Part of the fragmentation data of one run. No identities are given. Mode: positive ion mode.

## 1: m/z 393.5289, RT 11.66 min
[[95.079, 33]; [95.085, 36]; [107.084, 65]; [119.081, 33]; [121.099, 33]; [131.081, 34]; [133.096, 100]; [143.087, 33]; [145.092, 53]; [159.108, 48]; [169.097, 31]; [171.110, 69]; [185.127, 71]; [197.128, 38]; [203.129, 64]; [213.143, 31]; [217.148, 46]; [227.134, 47]; [237.158, 31]; [267.168, 55]; [281.185, 40]; [283.233, 33]]

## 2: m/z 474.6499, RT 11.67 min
[[95.085, 43]; [121.099, 41]; [149.120, 48]; [149.128, 69]; [149.136, 62]; [161.125, 52]; [163.155, 40]; [169.015, 65]; [169.023, 62]; [196.130, 54]; [202.162, 46]; [215.178, 44]; [259.224, 40]; [259.235, 40]; [395.185, 45]; [395.197, 58]; [395.210, 60]; [395.223, 47]; [411.652, 100]; [411.678, 81]; [411.729, 42]; [411.755, 85]]

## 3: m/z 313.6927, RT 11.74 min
[[102.116, 47]; [102.122, 100]; [102.128, 98]; [102.135, 60]; [102.141, 39]; [103.119, 18]; [103.126, 31]; [103.132, 23]; [107.091, 21]; [117.093, 21]; [121.127, 20]; [143.056, 20]; [144.069, 20]; [144.076, 32]; [144.084, 25]; [145.077, 23]; [145.084, 27]; [189.044, 29]; [189.053, 34]; [189.062, 20]; [190.172, 19]; [190.181, 19]]

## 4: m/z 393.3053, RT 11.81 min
[[95.079, 67]; [95.085, 78]; [131.096, 46]; [143.087, 52]; [147.111, 100]; [158.980, 42]; [159.116, 48]; [171.118, 54]; [173.093, 63]; [183.033, 54]; [183.102, 76]; [209.138, 94]; [210.122, 45]; [211.154, 82]; [215.160, 57]; [235.138, 78]; [241.146, 66]; [250.143, 42]; [305.091, 49]]

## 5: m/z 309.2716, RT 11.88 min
[[95.085, 55]; [95.091, 54]; [97.102, 50]; [97.109, 61]; [98.081, 48]; [102.116, 54]; [102.122, 100]; [102.128, 82]; [105.063, 48]; [105.069, 46]; [133.096, 45]; [133.103, 52]; [133.976, 46]; [133.984, 50]; [157.104, 62]; [157.112, 46]; [183.110, 43]; [185.092, 45]; [189.044, 52]; [195.961, 59]; [195.970, 41]; [224.119, 54]]

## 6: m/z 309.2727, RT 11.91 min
[[95.079, 57]; [95.085, 65]; [106.074, 95]; [118.970, 73]; [124.109, 65]; [125.094, 54]; [126.091, 78]; [132.057, 100]; [133.022, 65]; [155.065, 78]; [161.093, 51]; [189.044, 51]; [216.036, 57]; [228.217, 59]]

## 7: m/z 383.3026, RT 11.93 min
[[97.102, 58]; [97.109, 48]; [102.051, 66]; [105.069, 54]; [132.993, 38]; [145.008, 52]; [159.108, 74]; [171.967, 60]; [172.984, 40]; [181.053, 72]; [187.050, 48]; [187.137, 40]; [205.007, 70]; [207.186, 100]; [218.198, 56]; [277.216, 42]; [324.298, 50]; [363.307, 38]]

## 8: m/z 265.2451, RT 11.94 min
[[105.076, 100]; [118.071, 81]; [125.094, 46]; [143.087, 69]; [155.896, 46]; [156.063, 69]; [171.975, 65]; [182.072, 54]; [199.973, 96]; [235.080, 77]]

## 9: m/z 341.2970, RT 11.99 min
[[95.079, 79]; [95.085, 100]; [95.091, 61]; [97.096, 53]; [97.102, 91]; [97.109, 75]; [97.115, 29]; [103.068, 31]; [109.085, 33]; [109.091, 54]; [109.098, 51]; [109.111, 29]; [109.118, 35]; [123.113, 42]; [123.120, 41]; [159.012, 29]; [164.195, 35]; [174.945, 43]; [174.953, 66]; [174.961, 46]; [176.949, 29]; [327.175, 29]]

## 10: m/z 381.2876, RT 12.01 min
[[95.073, 54]; [95.079, 65]; [95.085, 58]; [95.091, 45]; [95.098, 48]; [97.065, 38]; [97.109, 38]; [138.124, 40]; [138.132, 62]; [138.139, 43]; [148.075, 45]; [148.083, 45]; [157.096, 58]; [157.104, 42]; [158.980, 46]; [158.988, 52]; [159.108, 89]; [159.116, 100]; [159.124, 52]; [175.146, 51]; [203.057, 49]; [241.027, 40]]

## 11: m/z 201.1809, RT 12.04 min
[[102.064, 63]; [102.103, 100]; [103.074, 86]; [186.981, 69]]

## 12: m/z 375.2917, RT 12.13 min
[[95.073, 32]; [95.079, 84]; [95.085, 100]; [95.091, 60]; [123.113, 23]; [123.134, 22]; [125.130, 30]; [143.087, 26]; [157.096, 50]; [195.109, 26]; [208.119, 77]; [209.119, 68]; [210.122, 39]; [211.145, 28]; [235.138, 32]; [247.139, 29]; [249.160, 73]; [250.164, 65]; [251.169, 49]; [276.170, 22]]

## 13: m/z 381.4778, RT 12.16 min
[[96.085, 64]; [96.091, 50]; [97.090, 50]; [98.094, 72]; [98.100, 100]; [98.106, 62]; [102.122, 57]; [102.128, 67]; [107.097, 52]; [108.085, 67]; [108.092, 55]; [121.092, 67]; [129.067, 60]; [145.099, 67]; [190.164, 52]; [213.161, 53]; [213.171, 50]; [225.128, 62]; [225.138, 57]; [227.172, 50]; [237.158, 60]; [237.168, 52]]

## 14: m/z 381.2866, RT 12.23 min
[[102.128, 100]; [147.111, 58]; [149.128, 40]; [154.117, 34]; [158.100, 32]; [165.018, 64]; [183.110, 58]; [206.090, 34]; [215.980, 30]; [221.116, 45]; [234.010, 55]; [255.211, 34]]

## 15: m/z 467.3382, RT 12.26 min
[[109.131, 34]; [121.057, 46]; [121.064, 38]; [147.111, 32]; [158.980, 32]; [159.108, 40]; [176.131, 34]; [261.140, 48]; [261.150, 34]; [352.303, 34]; [393.230, 41]; [394.201, 39]; [394.213, 39]; [396.385, 61]; [396.398, 74]; [396.410, 49]; [411.652, 90]; [411.678, 100]; [411.729, 35]; [411.755, 90]; [438.292, 35]; [438.305, 32]]

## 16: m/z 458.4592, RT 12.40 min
[[107.084, 23]; [109.098, 46]; [157.088, 21]; [163.138, 24]; [177.161, 16]; [212.235, 72]; [213.245, 25]; [366.400, 100]; [367.398, 31]; [377.312, 29]; [395.286, 34]; [411.652, 39]; [411.678, 48]; [411.755, 21]; [458.463, 27]]

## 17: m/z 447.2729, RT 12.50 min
[[95.079, 61]; [95.085, 73]; [95.091, 49]; [97.096, 42]; [97.102, 62]; [97.109, 41]; [99.039, 32]; [107.071, 29]; [107.077, 71]; [107.084, 90]; [107.091, 61]; [157.088, 33]; [157.096, 35]; [167.113, 33]; [190.067, 52]; [190.076, 42]; [235.148, 29]; [377.337, 33]; [411.652, 100]; [411.678, 89]; [411.755, 70]; [443.305, 30]]

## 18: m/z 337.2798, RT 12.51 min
[[102.128, 32]; [111.117, 26]; [133.103, 30]; [157.104, 32]; [158.980, 100]; [160.119, 44]; [170.106, 45]; [183.119, 32]; [192.959, 24]; [197.154, 31]]

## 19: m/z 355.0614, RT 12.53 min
[[97.083, 51]; [97.090, 67]; [97.096, 41]; [110.102, 74]; [129.964, 100]; [141.987, 54]; [161.004, 79]; [206.939, 77]; [224.043, 92]]

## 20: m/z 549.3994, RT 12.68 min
[[101.072, 30]; [121.071, 39]; [181.088, 27]; [197.110, 30]; [241.215, 34]; [355.278, 100]; [356.284, 27]; [383.294, 70]; [405.362, 28]; [411.652, 90]; [411.678, 90]; [411.755, 61]; [451.311, 32]; [477.337, 34]; [479.365, 31]]

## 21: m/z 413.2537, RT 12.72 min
[[95.079, 38]; [95.085, 32]; [105.063, 22]; [105.069, 34]; [105.076, 24]; [121.099, 26]; [121.106, 22]; [148.114, 25]; [156.976, 25]; [156.984, 36]; [156.992, 27]; [161.125, 28]; [174.986, 29]; [174.995, 29]; [241.017, 48]; [241.027, 87]; [241.037, 66]; [241.047, 24]; [323.223, 24]; [394.352, 26]; [411.652, 72]; [411.678, 100]]

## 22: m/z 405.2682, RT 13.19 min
[[95.079, 16]; [95.085, 27]; [95.091, 20]; [113.114, 11]; [121.106, 14]; [125.115, 13]; [149.128, 18]; [149.151, 13]; [150.138, 14]; [159.076, 19]; [171.085, 17]; [178.109, 12]; [186.070, 28]; [187.067, 100]; [187.128, 11]; [201.079, 13]; [227.086, 11]; [236.093, 11]; [242.034, 12]; [405.273, 28]]

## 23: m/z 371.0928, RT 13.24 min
[[102.122, 64]; [102.141, 60]; [125.130, 44]; [149.043, 31]; [155.880, 29]; [175.138, 58]; [198.065, 49]; [268.967, 75]; [268.998, 100]; [326.348, 51]; [360.661, 22]]

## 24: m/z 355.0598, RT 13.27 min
[[102.128, 78]; [163.057, 75]; [353.234, 100]]

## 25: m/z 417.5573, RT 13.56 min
[[102.122, 54]; [117.038, 24]; [121.092, 28]; [149.019, 100]; [156.079, 21]; [157.008, 26]; [158.980, 67]; [198.127, 19]; [254.177, 18]; [270.981, 19]; [360.661, 18]; [378.324, 15]; [379.338, 21]; [411.652, 96]; [411.678, 64]; [411.729, 36]; [411.755, 54]]

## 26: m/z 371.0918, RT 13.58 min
[[95.098, 39]; [95.104, 36]; [102.128, 100]; [135.074, 34]; [266.971, 51]; [267.989, 42]; [284.999, 92]; [303.020, 24]; [312.883, 20]; [369.263, 31]]

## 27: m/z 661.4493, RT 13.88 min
[[102.116, 33]; [109.098, 33]; [254.228, 28]; [405.222, 90]; [411.652, 76]; [411.678, 80]; [411.755, 42]; [467.358, 100]; [489.331, 91]; [649.836, 61]; [649.966, 38]; [657.484, 42]; [659.537, 38]]

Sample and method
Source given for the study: Fungi
Instrument: micrOTOF
Preparation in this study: Crude extracts of fungal pure cultures analysed by UPLC-HR-ESI-MS/MS on a micrOTOF instrument.
Study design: Crude extracts of fungal strains isolated from the root endosphere of various plant species across Europe were profiled by UPLC-HR-ESI-MS/MS for chemotaxonomy. Each run is a different strain grown in pure culture, so there is no designed comparison between conditions.
Method: UPLC-HR-ESI-MS/MS micrOTOF
Setting: root endosphere of plants, Europe
Material: crude extract of pure culture
Data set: Metabolomics-based chemotaxonomy of root endophytic fungi - UPLC-HR-ESI-MS/MS dataset
